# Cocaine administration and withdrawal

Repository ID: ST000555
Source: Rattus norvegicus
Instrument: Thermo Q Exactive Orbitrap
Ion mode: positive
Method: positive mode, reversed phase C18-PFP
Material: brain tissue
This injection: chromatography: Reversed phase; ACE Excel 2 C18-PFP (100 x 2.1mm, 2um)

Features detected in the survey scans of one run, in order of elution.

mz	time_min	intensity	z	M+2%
610.0	2.85	3.9e4	1	-
660.9	2.85	3.5e4	-	-
987.4	2.85	2.7e4	-	-
859.7	2.85	2.6e4	-	-
702.0	2.85	6.4e4	1	-
276.2	2.85	4.0e4	-	-
664.7	2.85	3.7e4	-	-
244.1	2.85	3.6e4	-	-
709.9	2.86	8.6e4	-	-
526.9	2.86	7.9e4	-	-
267.1	2.86	5.8e4	1	-
426.3	2.86	5.1e4	-	-
507.9	2.86	4.9e4	-	-
908.3	2.86	4.4e4	-	-
682.5	2.86	4.0e4	-	-
333.2	2.86	3.9e4	-	-
846.4	2.86	2.8e4	-	-
806.0	2.86	2.6e4	-	-
668.8	2.86	2.5e4	-	-
399.2	2.87	9.0e4	1	-
475.9	2.87	6.0e4	1	-
770.0	2.87	5.6e4	1	-
774.9	2.87	5.5e4	-	-
484.7	2.87	4.5e4	-	-
396.3	2.87	3.4e4	-	-
807.1	2.87	3.1e4	-	-
447.2	2.87	2.9e4	-	-
500.3	2.87	2.8e4	-	-
675.6	2.87	6.6e4	-	-
271.1	2.87	5.8e4	-	-
397.1	2.87	3.9e4	-	-
907.6	2.87	3.3e4	-	-
488.7	2.87	2.9e4	-	-
461.2	2.87	2.8e4	-	-
462.0	2.87	2.8e4	-	-
595.1	2.88	7.2e4	1	-
456.7	2.88	4.6e4	-	-
809.3	2.88	2.9e4	-	-
645.3	2.88	2.6e4	-	-
683.2	2.88	2.5e4	-	-
